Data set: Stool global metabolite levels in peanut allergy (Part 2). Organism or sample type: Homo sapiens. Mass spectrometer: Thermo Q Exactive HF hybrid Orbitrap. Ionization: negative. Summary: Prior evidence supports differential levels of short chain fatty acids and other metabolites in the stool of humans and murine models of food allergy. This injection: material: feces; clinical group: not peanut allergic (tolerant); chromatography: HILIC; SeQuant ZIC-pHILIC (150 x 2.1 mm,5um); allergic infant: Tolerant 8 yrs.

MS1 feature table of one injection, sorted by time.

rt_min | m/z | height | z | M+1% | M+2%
6.24 | 173.0452 | 6.4e4 | - | - | -
6.24 | 217.0347 | 5.1e4 | - | - | -
6.24 | 185.1119 | 5.0e4 | - | - | -
6.24 | 196.0610 | 4.9e4 | - | - | -
6.24 | 211.0606 | 4.8e4 | - | - | -
6.24 | 186.0647 | 4.4e4 | - | - | -
6.26 | 183.0403 | 7.2e4 | - | - | -
6.26 | 236.0924 | 6.8e4 | - | - | -
6.26 | 326.1242 | 6.7e4 | - | - | -
6.26 | 288.1566 | 6.5e4 | - | - | -
6.26 | 171.1386 | 6.3e4 | - | - | -
6.26 | 116.0167 | 5.9e4 | - | - | -
6.26 | 373.1772 | 5.8e4 | - | - | -
6.26 | 172.0401 | 5.4e4 | - | - | -
6.26 | 258.1550 | 5.1e4 | - | - | -
6.26 | 185.0449 | 5.1e4 | - | - | -
6.26 | 182.0456 | 4.8e4 | - | - | -
6.28 | 184.0613 | 1.0e5 | - | - | -
6.28 | 291.1084 | 8.7e4 | - | - | -
6.30 | 177.0399 | 2.3e5 | - | - | -
6.30 | 129.0185 | 1.5e5 | - | - | -
6.30 | 183.0408 | 9.3e4 | - | - | -
6.30 | 174.0555 | 6.5e4 | - | - | -
6.30 | 159.0294 | 6.1e4 | - | - | -
6.30 | 200.0558 | 5.9e4 | - | - | -
6.30 | 437.2143 | 5.5e4 | - | - | -
6.30 | 74.9895 | 5.4e4 | - | - | -
6.30 | 531.2963 | 5.0e4 | - | - | -
6.30 | 98.0237 | 4.4e4 | - | - | -
6.33 | 124.0066 | 2.6e5 | - | - | -
6.33 | 139.0063 | 2.3e5 | - | - | -
6.33 | 147.0655 | 1.1e5 | - | - | -
6.33 | 113.0235 | 1.0e5 | - | - | -
6.33 | 315.1268 | 6.1e4 | - | - | -
6.33 | 133.0863 | 5.9e4 | - | - | -
6.35 | 281.0986 | 1.3e5 | - | - | -
6.35 | 121.0393 | 5.4e4 | - | - | -
6.38 | 112.9847 | 2.1e5 | - | - | -
6.38 | 207.0439 | 5.3e4 | - | - | -
6.38 | 284.1219 | 4.6e4 | - | - | -
6.40 | 183.0657 | 2.8e5 | 1 | 10 | -
6.40 | 244.1299 | 1.3e5 | - | - | -
6.40 | 115.0756 | 1.3e5 | - | - | -
6.40 | 121.0287 | 1.2e5 | - | - | -
6.40 | 243.0807 | 1.1e5 | - | - | -
6.40 | 258.1458 | 1.0e5 | - | - | -
6.40 | 198.0768 | 8.9e4 | - | - | -
6.40 | 333.0979 | 7.6e4 | - | - | -
6.40 | 243.0871 | 7.6e4 | - | - | -
6.40 | 170.0452 | 6.7e4 | - | - | -
6.40 | 215.1284 | 6.5e4 | - | - | -
6.40 | 91.0391 | 5.0e4 | - | - | -
6.40 | 173.0813 | 4.9e4 | - | - | -
6.40 | 209.0815 | 4.4e4 | - | - | -
6.43 | 156.0298 | 7.9e4 | - | - | -
6.43 | 135.0442 | 5.6e4 | - | - | -
6.43 | 145.0500 | 5.4e4 | - | - | -
6.43 | 225.1129 | 4.9e4 | - | - | -
6.43 | 141.0543 | 4.9e4 | - | - | -
6.45 | 269.1143 | 2.1e5 | - | - | -
6.45 | 229.0979 | 2.0e5 | - | - | -
6.45 | 197.0563 | 1.4e5 | - | - | -
6.45 | 147.0657 | 1.4e5 | - | - | -
6.45 | 129.0914 | 5.2e4 | - | - | -
6.45 | 114.0552 | 5.1e4 | - | - | -
6.45 | 149.0815 | 4.9e4 | - | - | -
6.45 | 103.9979 | 4.5e4 | - | - | -
6.45 | 210.0403 | 4.4e4 | - | - | -
6.47 | 207.0870 | 2.9e5 | - | - | -
6.47 | 117.0549 | 1.2e5 | - | - | -
6.47 | 116.0709 | 9.5e4 | - | - | -
6.47 | 187.0610 | 8.7e4 | - | - | -
6.47 | 250.1044 | 7.7e4 | 2 | 37 | -
6.47 | 123.9013 | 6.1e4 | - | - | -
6.47 | 169.0502 | 5.7e4 | - | - | -
6.47 | 320.1347 | 5.5e4 | - | - | -
6.47 | 247.0393 | 5.2e4 | - | - | -
6.47 | 282.1101 | 4.4e4 | - | - | -
6.50 | 135.0306 | 9.3e4 | - | - | -
6.50 | 156.0411 | 6.5e4 | - | - | -
6.50 | 107.0599 | 5.7e4 | - | - | -
6.50 | 136.0811 | 4.5e4 | - | - | -
6.52 | 181.0946 | 1.6e5 | - | - | -
6.52 | 141.0551 | 1.1e5 | - | - | -
6.52 | 210.1257 | 8.1e4 | - | - | -
6.52 | 129.0550 | 7.9e4 | - | - | -
6.52 | 170.0645 | 4.6e4 | - | - | -
6.52 | 126.0164 | 4.5e4 | - | - | -
6.55 | 84.9501 | 1.1e5 | - | - | -
6.55 | 88.0395 | 7.5e4 | - | - | -
6.55 | 222.0767 | 5.1e4 | - | - | -
6.55 | 167.0346 | 4.8e4 | - | - | -
6.55 | 151.0396 | 4.8e4 | - | - | -
6.57 | 181.0055 | 1.6e5 | 1 | 9 | -
6.57 | 280.0860 | 1.3e5 | 1 | 15 | -
6.57 | 163.0397 | 8.7e4 | - | - | -
6.57 | 199.1705 | 4.5e4 | - | - | -
6.60 | 208.0612 | 1.1e5 | - | - | -
6.60 | 166.0505 | 8.6e4 | - | - | -
6.60 | 251.0782 | 8.4e4 | - | - | -
6.60 | 215.1287 | 7.0e4 | - | - | -
6.60 | 115.0393 | 6.1e4 | - | - | -
6.62 | 173.0451 | 2.3e5 | - | - | -
6.62 | 145.0502 | 2.0e5 | - | - | -
6.62 | 232.1189 | 1.1e5 | - | - | -
6.62 | 135.0445 | 1.1e5 | - | - | -
6.62 | 165.0665 | 8.2e4 | - | - | -
6.62 | 240.0873 | 7.0e4 | - | - | -
6.62 | 106.0402 | 6.7e4 | - | - | -
6.62 | 133.0864 | 5.5e4 | - | - | -
6.62 | 88.0392 | 5.3e4 | - | - | -
6.62 | 114.0552 | 4.4e4 | - | - | -
6.65 | 121.0287 | 1.4e5 | - | - | -
6.65 | 175.0242 | 7.0e4 | - | - | -
6.65 | 116.0498 | 5.8e4 | - | - | -
6.65 | 107.0596 | 5.4e4 | - | - | -
6.65 | 157.0615 | 5.0e4 | - | - | -
6.65 | 188.0751 | 4.8e4 | - | - | -
6.67 | 238.0720 | 2.5e5 | 1 | 10 | -
6.67 | 144.0661 | 1.1e5 | - | - | -
6.67 | 159.0295 | 7.2e4 | - | - | -
6.67 | 195.0770 | 7.1e4 | - | - | -
6.67 | 93.0003 | 6.2e4 | - | - | -
6.67 | 129.0549 | 5.7e4 | - | - | -
6.67 | 175.0248 | 5.6e4 | - | - | -
6.67 | 314.1243 | 5.5e4 | - | - | -
6.67 | 213.0877 | 5.1e4 | - | - | -
6.70 | 147.0293 | 2.3e5 | - | - | -
6.70 | 129.0186 | 2.2e5 | - | - | -
6.70 | 216.0299 | 1.9e5 | 1 | 11 | -
6.70 | 117.0549 | 1.8e5 | - | - | -
6.70 | 181.0938 | 1.3e5 | - | - | -
6.70 | 191.0194 | 9.0e4 | - | - | -
6.70 | 236.0562 | 7.9e4 | - | - | -
6.70 | 273.1455 | 7.5e4 | - | - | -
6.70 | 93.0005 | 6.4e4 | - | - | -
6.70 | 218.0666 | 5.2e4 | - | - | -
6.70 | 126.0165 | 4.4e4 | - | - | -
6.75 | 245.0929 | 1.3e5 | - | - | -
6.78 | 121.0287 | 1.2e5 | - | - | -
6.81 | 203.0557 | 1.4e5 | - | - | -
6.81 | 158.0942 | 8.0e4 | - | - | -
6.81 | 215.1034 | 6.2e4 | - | - | -
6.81 | 96.9688 | 5.0e4 | - | - | -
6.81 | 152.0348 | 5.0e4 | - | - | -
6.81 | 123.9012 | 4.9e4 | - | - | -
6.83 | 243.0621 | 1.5e5 | - | - | -
6.83 | 234.0980 | 1.4e5 | - | - | -
6.83 | 158.0945 | 9.8e4 | - | - | -
6.83 | 317.1969 | 7.6e4 | - | - | -
6.83 | 228.0878 | 7.5e4 | - | - | -
6.86 | 135.0446 | 6.8e4 | - | - | -
6.86 | 95.9791 | 5.8e4 | - | - | -
6.89 | 374.1302 | 1.8e5 | - | - | -
6.89 | 226.0830 | 7.5e4 | - | - | -
6.91 | 206.0488 | 3.1e5 | 1 | 7 | -
6.91 | 145.9911 | 3.1e5 | - | - | -
6.91 | 164.1083 | 2.9e5 | - | - | -
6.91 | 324.0231 | 1.1e5 | - | - | -
6.91 | 188.0561 | 9.6e4 | - | - | -
6.91 | 111.0080 | 4.4e4 | - | - | -
6.94 | 175.0607 | 1.6e5 | - | - | -
6.94 | 230.1030 | 1.5e5 | - | - | -
6.94 | 216.0874 | 1.2e5 | - | - | -
6.94 | 188.0556 | 9.7e4 | - | - | -
6.94 | 121.5587 | 7.8e4 | - | - | -
6.94 | 179.0457 | 7.1e4 | - | - | -
6.94 | 129.0187 | 6.9e4 | - | - | -
6.94 | 114.9355 | 5.9e4 | - | - | -
6.94 | 133.0862 | 5.1e4 | - | - | -
6.97 | 299.1135 | 9.2e4 | - | - | -
6.97 | 217.0714 | 9.2e4 | - | - | -
6.97 | 199.0719 | 9.0e4 | - | - | -
6.97 | 218.1032 | 8.6e4 | - | - | -
6.97 | 306.0579 | 8.0e4 | - | - | -
6.97 | 179.0344 | 7.2e4 | - | - | -
6.97 | 197.0677 | 6.8e4 | - | - | -
6.97 | 284.1252 | 5.8e4 | - | - | -
6.97 | 371.1570 | 5.3e4 | - | - | -
6.97 | 265.0929 | 5.3e4 | - | - | -
6.97 | 76.9689 | 5.2e4 | - | - | -
6.97 | 83.0129 | 5.0e4 | - | - | -
6.99 | 222.0768 | 2.4e5 | - | - | -
6.99 | 99.0077 | 1.7e5 | - | - | -
6.99 | 283.1297 | 1.4e5 | - | - | -
6.99 | 191.0920 | 1.4e5 | - | - | -
6.99 | 259.0824 | 9.7e4 | - | - | -
6.99 | 165.0683 | 8.6e4 | - | - | -
6.99 | 216.0512 | 8.2e4 | - | - | -
6.99 | 273.0883 | 8.2e4 | - | - | -
6.99 | 201.0762 | 7.9e4 | - | - | -
6.99 | 216.0336 | 7.1e4 | - | - | -
6.99 | 300.0936 | 7.0e4 | - | - | -
6.99 | 381.1402 | 6.3e4 | - | - | -
6.99 | 95.9791 | 6.1e4 | - | - | -
6.99 | 173.0951 | 5.5e4 | - | - | -
6.99 | 217.0825 | 5.3e4 | - | - | -
6.99 | 249.0977 | 5.3e4 | - | - | -
6.99 | 138.0555 | 5.1e4 | - | - | -
6.99 | 123.9013 | 5.0e4 | - | - | -
6.99 | 227.0229 | 4.7e4 | - | - | -
6.99 | 204.0638 | 4.5e4 | - | - | -
6.99 | 285.0616 | 4.4e4 | - | - | -
7.02 | 225.0877 | 2.5e5 | - | - | -
7.02 | 154.0504 | 1.9e5 | - | - | -
7.02 | 143.1071 | 1.8e5 | - | - | -
7.02 | 254.0669 | 1.8e5 | 1 | 8 | -
7.02 | 143.0343 | 1.5e5 | - | - | -
7.02 | 189.0764 | 1.2e5 | - | - | -
7.02 | 115.0392 | 1.0e5 | - | - | -
7.02 | 171.1385 | 8.9e4 | - | - | -
7.02 | 201.0766 | 7.4e4 | - | - | -
7.02 | 96.9688 | 7.0e4 | - | - | -
7.02 | 214.0717 | 6.9e4 | - | - | -
7.02 | 215.1035 | 5.9e4 | - | - | -
7.02 | 532.2331 | 5.8e4 | - | - | -
7.02 | 273.0980 | 5.6e4 | - | - | -
7.02 | 184.0614 | 5.5e4 | - | - | -
7.02 | 128.0345 | 5.4e4 | - | - | -
7.02 | 201.0511 | 5.1e4 | - | - | -
7.02 | 245.1141 | 5.0e4 | - | - | -
7.02 | 131.0344 | 4.9e4 | - | - | -
7.02 | 93.0178 | 4.9e4 | - | - | -
7.02 | 361.1142 | 4.9e4 | - | - | -
7.02 | 217.0286 | 4.5e4 | - | - | -
7.05 | 215.0558 | 3.0e5 | 1 | 11 | -
7.05 | 166.0537 | 2.6e5 | - | - | -
7.05 | 147.0445 | 2.4e5 | - | - | -
7.05 | 311.1093 | 2.2e5 | - | - | -
7.05 | 229.0714 | 1.9e5 | - | - | -
7.05 | 144.0296 | 1.6e5 | - | - | -
7.05 | 203.1033 | 1.6e5 | - | - | -
7.05 | 177.0763 | 1.3e5 | - | - | -
7.05 | 129.0549 | 9.7e4 | - | - | -
7.05 | 165.0411 | 9.1e4 | - | - | -
7.05 | 368.0831 | 7.9e4 | - | - | -
7.05 | 72.9920 | 7.1e4 | - | - | -
7.05 | 244.0824 | 6.7e4 | - | - | -
7.05 | 197.0450 | 6.3e4 | - | - | -
7.05 | 163.5732 | 6.2e4 | - | - | -
7.05 | 303.0721 | 6.2e4 | - | - | -
7.05 | 164.5711 | 6.1e4 | - | - | -
7.05 | 180.1076 | 5.8e4 | - | - | -
7.05 | 247.0821 | 5.6e4 | - | - | -
7.05 | 232.0823 | 5.5e4 | - | - | -
7.05 | 522.2036 | 5.4e4 | - | - | -
7.05 | 256.0827 | 5.0e4 | - | - | -
7.05 | 147.0293 | 4.9e4 | - | - | -
7.05 | 271.1549 | 4.5e4 | - | - | -
7.05 | 243.0983 | 4.5e4 | - | - | -
7.07 | 305.0878 | 2.9e5 | - | - | -
7.07 | 116.0708 | 2.4e5 | - | - | -
7.07 | 300.3525 | 2.2e5 | - | - | -
7.07 | 176.0560 | 1.3e5 | - | - | -
7.07 | 121.5591 | 1.2e5 | - | - | -
7.07 | 223.0608 | 9.4e4 | - | - | -
7.07 | 307.1032 | 8.1e4 | - | - | -
7.07 | 171.0295 | 6.9e4 | - | - | -
7.07 | 291.0987 | 6.9e4 | - | - | -
7.07 | 146.0449 | 6.7e4 | - | - | -
7.07 | 190.0717 | 6.6e4 | - | - | -
7.10 | 164.0322 | 3.2e5 | - | - | -
7.10 | 176.0557 | 1.4e5 | - | - | -
7.10 | 135.0586 | 1.1e5 | - | - | -
7.10 | 170.0454 | 1.1e5 | - | - | -
7.10 | 113.0236 | 1.0e5 | - | - | -
7.10 | 174.0403 | 6.7e4 | - | - | -
7.10 | 132.0659 | 4.8e4 | - | - | -
7.13 | 99.0077 | 1.2e5 | - | - | -
7.13 | 212.0560 | 7.7e4 | - | - | -
7.15 | 128.0345 | 1.0e5 | - | - | -
7.18 | 121.0286 | 1.5e5 | - | - | -
7.18 | 115.0756 | 1.5e5 | - | - | -
7.18 | 135.0016 | 1.2e5 | - | - | -
7.18 | 135.0590 | 1.2e5 | - | - | -
7.18 | 199.0972 | 9.4e4 | - | - | -
7.18 | 191.0192 | 9.0e4 | - | - | -
7.18 | 219.0132 | 8.9e4 | - | - | -
7.18 | 106.0401 | 8.5e4 | - | - | -
7.18 | 136.0276 | 7.5e4 | - | - | -
7.18 | 141.0187 | 6.6e4 | - | - | -
7.18 | 175.0608 | 5.8e4 | - | - | -
7.18 | 245.1393 | 4.9e4 | - | - | -
7.18 | 242.0670 | 4.6e4 | - | - | -
7.20 | 159.0294 | 2.5e5 | - | - | -
7.20 | 157.0126 | 2.4e5 | - | - | -
7.20 | 191.0556 | 2.0e5 | - | - | -
7.20 | 679.3033 | 1.9e5 | 1 | 31 | -
7.20 | 200.0559 | 1.7e5 | - | - | -
7.20 | 195.0869 | 1.6e5 | - | - | -
7.20 | 253.1193 | 1.4e5 | - | - | -
7.20 | 165.0403 | 1.1e5 | - | - | -
7.20 | 595.1884 | 8.3e4 | - | - | -
7.20 | 90.0266 | 7.9e4 | - | - | -
7.20 | 593.2313 | 6.7e4 | - | - | -
7.20 | 171.0657 | 6.6e4 | - | - | -
7.20 | 220.0647 | 5.9e4 | - | - | -
7.20 | 251.1034 | 5.5e4 | - | - | -
7.20 | 114.0552 | 4.9e4 | - | - | -
7.20 | 233.1546 | 4.8e4 | - | - | -
7.20 | 235.1700 | 4.8e4 | - | - | -
7.20 | 94.9627 | 4.5e4 | - | - | -
7.20 | 172.0201 | 4.4e4 | - | - | -
7.23 | 531.2293 | 2.6e5 | - | - | -
7.23 | 235.0820 | 2.6e5 | 1 | 10 | -
7.23 | 151.0395 | 2.0e5 | - | - | -
7.23 | 113.0237 | 1.1e5 | - | - | -
7.23 | 135.0024 | 1.1e5 | - | - | -
7.23 | 91.0232 | 9.1e4 | - | - | -
7.23 | 161.0077 | 8.8e4 | - | - | -
7.23 | 115.0392 | 8.3e4 | - | - | -
7.23 | 89.0081 | 7.6e4 | - | - | -
7.23 | 387.1408 | 6.4e4 | - | - | -
7.23 | 172.0247 | 4.7e4 | - | - | -
7.23 | 161.0826 | 4.6e4 | - | - | -
7.23 | 131.0344 | 4.4e4 | - | - | -
7.25 | 146.0453 | 1.5e5 | - | - | -
7.25 | 87.0078 | 1.2e5 | - | - | -
7.25 | 321.0828 | 1.2e5 | 1 | 21 | -
7.25 | 173.0813 | 8.9e4 | - | - | -
7.25 | 135.0657 | 7.4e4 | - | - | -
7.25 | 89.0389 | 5.8e4 | - | - | -
7.25 | 88.0394 | 4.8e4 | - | - | -
7.28 | 227.0670 | 1.2e5 | - | - | -
7.28 | 249.0614 | 1.2e5 | - | - | -
7.28 | 327.0754 | 7.8e4 | - | - | -
7.28 | 92.0422 | 7.6e4 | - | - | -
7.28 | 189.0959 | 5.9e4 | - | - | -
7.28 | 114.0187 | 5.2e4 | - | - | -
7.28 | 196.0611 | 4.5e4 | - | - | -
7.30 | 149.0813 | 2.7e5 | - | - | -
7.30 | 103.0391 | 2.1e5 | - | - | -
7.30 | 173.0563 | 1.5e5 | - | - | -
7.30 | 161.0813 | 1.4e5 | - | - | -
7.30 | 223.0457 | 1.1e5 | - | - | -
7.30 | 91.0544 | 9.3e4 | - | - | -
7.30 | 158.0454 | 8.9e4 | - | - | -
7.30 | 99.0078 | 8.5e4 | - | - | -
7.30 | 165.0598 | 6.8e4 | - | - | -
7.30 | 89.0384 | 6.8e4 | - | - | -
7.33 | 164.9834 | 7.3e4 | - | - | -
7.33 | 114.9356 | 5.0e4 | - | - | -
7.36 | 234.0439 | 7.3e4 | - | - | -
7.38 | 115.0757 | 1.2e5 | - | - | -
7.38 | 106.0402 | 9.7e4 | - | - | -
7.38 | 129.0549 | 8.2e4 | - | - | -
7.41 | 229.1079 | 2.8e5 | - | - | -
7.41 | 121.0286 | 2.0e5 | - | - | -
7.41 | 114.0494 | 1.7e5 | - | - | -
7.41 | 693.2823 | 9.2e4 | - | - | -
7.43 | 174.0767 | 2.8e5 | - | - | -
7.43 | 143.1070 | 2.1e5 | - | - | -
7.43 | 215.1399 | 1.0e5 | - | - | -
7.43 | 145.5551 | 1.0e5 | - | - | -
7.43 | 274.1297 | 8.8e4 | - | - | -
7.43 | 115.0391 | 7.6e4 | - | - | -
7.43 | 177.0224 | 5.0e4 | - | - | -
7.43 | 98.0238 | 4.6e4 | - | - | -
7.43 | 172.0067 | 4.5e4 | - | - | -
7.46 | 520.1886 | 1.6e5 | - | - | -
7.46 | 177.0219 | 6.0e4 | - | - | -
7.49 | 150.0554 | 1.3e5 | - | - | -
7.49 | 377.1350 | 8.3e4 | - | - | -
7.49 | 129.0915 | 5.0e4 | - | - | -
7.49 | 114.0551 | 4.5e4 | - | - | -
7.49 | 435.1296 | 4.4e4 | - | - | -
7.51 | 458.1960 | 3.0e5 | 1 | 21 | -
7.51 | 143.0706 | 1.1e5 | - | - | -
7.51 | 326.0732 | 7.4e4 | - | - | -
7.51 | 359.1320 | 6.3e4 | - | - | -
7.51 | 386.0938 | 5.8e4 | - | - | -
7.51 | 898.3849 | 4.7e4 | - | - | -
7.51 | 237.0725 | 4.7e4 | - | - | -
7.51 | 88.0474 | 4.6e4 | - | - | -
7.51 | 286.0779 | 4.6e4 | - | - | -
7.53 | 302.1092 | 2.4e5 | - | - | -
7.53 | 474.1477 | 2.1e5 | - | - | -
7.53 | 146.9653 | 1.6e5 | - | - | -
7.53 | 215.0823 | 1.3e5 | - | - | -
7.53 | 380.1644 | 1.2e5 | 1 | 27 | -
7.53 | 261.0838 | 1.1e5 | - | - | -
7.53 | 243.0481 | 8.3e4 | - | - | -
7.53 | 259.1187 | 7.9e4 | - | - | -
7.53 | 155.0342 | 6.6e4 | - | - | -
7.53 | 159.5345 | 5.9e4 | - | - | -
7.53 | 479.1744 | 5.6e4 | - | - | -
7.53 | 117.0184 | 5.6e4 | - | - | -
7.56 | 125.0348 | 2.1e5 | - | - | -
7.56 | 287.0772 | 1.5e5 | - | - | -
7.56 | 219.0870 | 1.2e5 | - | - | -
7.56 | 245.0665 | 1.2e5 | - | - | -
7.56 | 128.5628 | 1.1e5 | - | - | -
7.56 | 247.0570 | 1.0e5 | - | - | -
7.56 | 244.1303 | 9.4e4 | - | - | -
7.56 | 321.1304 | 9.2e4 | - | - | -
7.56 | 320.0774 | 7.7e4 | - | - | -
7.56 | 204.0330 | 7.3e4 | - | - | -
7.56 | 296.1140 | 4.4e4 | - | - | -
7.59 | 258.1346 | 2.6e5 | - | - | -
7.59 | 123.9879 | 2.0e5 | - | - | -
